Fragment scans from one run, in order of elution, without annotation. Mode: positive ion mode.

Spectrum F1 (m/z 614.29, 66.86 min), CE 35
- 280.35 (56%)
- 298.23 (78%)
- 318.01 (100%)
- 494.15 (47%)
- 526.49 (55%)
- 571.19 (50%)
- 577.98 (58%)
- 595.53 (66%)
- 596.66 (80%)
- 597.60 (58%)

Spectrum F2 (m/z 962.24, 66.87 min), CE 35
- 569.47 (42%)
- 640.41 (48%)
- 747.63 (58%)
- 773.20 (100%)
- 800.30 (59%)
- 862.04 (61%)
- 863.44 (90%)
- 925.77 (21%)
- 941.46 (41%)
- 945.60 (45%)

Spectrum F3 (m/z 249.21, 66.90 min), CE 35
- 100.94 (8%)
- 114.89 (31%)
- 116.99 (15%)
- 172.94 (100%)
- 175.00 (10%)
- 188.93 (8%)
- 193.08 (5%)
- 202.94 (6%)
- 221.14 (4%)
- 231.02 (27%)

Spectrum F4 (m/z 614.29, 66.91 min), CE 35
- 298.17 (64%)
- 300.23 (46%)
- 354.61 (42%)
- 381.40 (56%)
- 479.28 (41%)
- 506.03 (70%)
- 575.43 (65%)
- 578.13 (45%)
- 581.69 (66%)
- 596.43 (100%)

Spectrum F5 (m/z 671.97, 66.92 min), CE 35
- 281.43 (29%)
- 298.37 (100%)
- 299.21 (29%)
- 491.13 (22%)
- 492.56 (35%)
- 567.09 (28%)
- 593.26 (25%)
- 636.34 (27%)
- 652.33 (23%)
- 653.22 (30%)

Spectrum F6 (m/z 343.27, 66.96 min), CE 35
- 307.30 (3%)
- 325.25 (100%)

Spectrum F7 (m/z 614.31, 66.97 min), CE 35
- 298.20 (44%)
- 318.09 (47%)
- 332.06 (32%)
- 568.03 (41%)
- 571.76 (48%)
- 578.29 (38%)
- 586.52 (48%)
- 591.74 (69%)
- 595.99 (100%)
- 596.76 (37%)

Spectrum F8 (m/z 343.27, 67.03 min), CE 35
- 307.16 (4%)
- 325.23 (100%)

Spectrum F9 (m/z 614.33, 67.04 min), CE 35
- 263.05 (19%)
- 281.27 (28%)
- 399.39 (20%)
- 437.20 (17%)
- 454.37 (32%)
- 470.33 (29%)
- 515.19 (17%)
- 546.56 (27%)
- 578.00 (29%)
- 596.24 (100%)

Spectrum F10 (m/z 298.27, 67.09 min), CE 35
- 280.24 (100%)

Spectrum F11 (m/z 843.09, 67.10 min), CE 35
- 459.95 (47%)
- 557.39 (42%)
- 560.77 (79%)
- 637.87 (44%)
- 664.09 (63%)
- 725.48 (92%)
- 796.56 (44%)
- 818.89 (100%)
- 824.59 (61%)
- 830.77 (80%)

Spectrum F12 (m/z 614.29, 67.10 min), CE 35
- 280.58 (27%)
- 367.33 (25%)
- 380.94 (27%)
- 524.73 (44%)
- 526.06 (20%)
- 542.04 (22%)
- 551.07 (31%)
- 552.50 (30%)
- 570.72 (32%)
- 596.03 (100%)

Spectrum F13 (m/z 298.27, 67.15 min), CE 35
- 280.24 (100%)

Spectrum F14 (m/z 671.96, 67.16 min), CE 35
- 369.23 (53%)
- 538.41 (51%)
- 567.20 (57%)
- 576.53 (73%)
- 609.77 (57%)
- 612.38 (86%)
- 616.56 (78%)
- 641.04 (48%)
- 653.47 (100%)
- 654.33 (86%)

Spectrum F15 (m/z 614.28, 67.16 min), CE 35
- 295.34 (15%)
- 349.43 (17%)
- 351.34 (24%)
- 453.41 (24%)
- 468.06 (25%)
- 522.71 (15%)
- 525.81 (17%)
- 556.40 (27%)
- 570.37 (18%)
- 596.04 (100%)

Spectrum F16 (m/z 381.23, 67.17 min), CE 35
- 219.18 (24%)
- 237.21 (4%)
- 319.17 (21%)
- 345.18 (5%)
- 363.17 (100%)

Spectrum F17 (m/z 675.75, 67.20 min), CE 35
- 300.43 (38%)
- 350.79 (22%)
- 473.19 (19%)
- 482.54 (22%)
- 528.16 (22%)
- 641.57 (19%)
- 656.67 (49%)
- 657.62 (100%)
- 658.52 (31%)
- 666.15 (32%)

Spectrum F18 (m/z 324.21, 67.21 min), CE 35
- 212.09 (3%)
- 268.15 (100%)

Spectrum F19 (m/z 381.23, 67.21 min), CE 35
- 219.17 (23%)
- 237.16 (3%)
- 319.25 (22%)
- 345.28 (5%)
- 363.19 (100%)

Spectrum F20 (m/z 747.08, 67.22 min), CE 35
- 300.39 (42%)
- 496.78 (43%)
- 530.48 (33%)
- 550.73 (38%)
- 617.52 (40%)
- 656.71 (57%)
- 661.27 (100%)
- 709.75 (60%)
- 714.23 (35%)
- 719.11 (35%)

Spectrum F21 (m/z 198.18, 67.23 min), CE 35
- 68.92 (37%)
- 80.83 (55%)
- 82.85 (100%)
- 92.89 (39%)
- 94.90 (52%)
- 96.97 (83%)
- 106.95 (55%)
- 110.97 (37%)
- 120.97 (59%)
- 179.97 (57%)

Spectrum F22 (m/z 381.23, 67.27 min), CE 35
- 219.21 (23%)
- 237.20 (4%)
- 319.24 (15%)
- 345.15 (5%)
- 363.25 (100%)

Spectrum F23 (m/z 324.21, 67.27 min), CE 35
- 212.09 (3%)
- 268.18 (100%)

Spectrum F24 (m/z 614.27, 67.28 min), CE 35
- 356.06 (22%)
- 520.14 (19%)
- 521.10 (47%)
- 523.85 (22%)
- 554.42 (22%)
- 567.98 (24%)
- 582.59 (29%)
- 595.18 (20%)
- 596.28 (100%)
- 597.33 (22%)

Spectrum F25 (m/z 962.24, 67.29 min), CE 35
- 606.03 (11%)
- 669.12 (40%)
- 694.60 (36%)
- 751.41 (43%)
- 789.64 (17%)
- 799.46 (28%)
- 837.18 (27%)
- 888.62 (100%)
- 891.26 (40%)
- 929.39 (33%)

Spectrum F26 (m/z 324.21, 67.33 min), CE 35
- 212.09 (3%)
- 268.13 (100%)

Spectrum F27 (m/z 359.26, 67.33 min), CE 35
- 196.80 (4%)
- 211.19 (6%)
- 251.21 (6%)
- 255.23 (5%)
- 265.21 (6%)
- 271.01 (13%)
- 285.19 (4%)
- 315.35 (3%)
- 323.37 (17%)
- 341.24 (100%)

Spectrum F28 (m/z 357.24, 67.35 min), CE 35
- 209.08 (4%)
- 245.22 (3%)
- 283.14 (4%)
- 315.85 (3%)
- 321.25 (11%)
- 339.25 (100%)

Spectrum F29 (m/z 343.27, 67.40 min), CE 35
- 307.30 (3%)
- 325.26 (100%)

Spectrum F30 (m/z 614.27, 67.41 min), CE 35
- 294.82 (22%)
- 392.63 (20%)
- 439.20 (20%)
- 533.51 (23%)
- 555.26 (42%)
- 568.39 (33%)
- 570.45 (23%)
- 595.40 (78%)
- 596.32 (100%)
- 603.76 (35%)

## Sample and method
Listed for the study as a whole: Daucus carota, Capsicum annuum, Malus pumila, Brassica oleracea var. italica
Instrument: LTQ-FT (Thermo Fisher Scientific)
This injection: tissue: peeled fruit; isolate: KDRI2022_SE62_KP011; organism: Citrus sinensis
Project: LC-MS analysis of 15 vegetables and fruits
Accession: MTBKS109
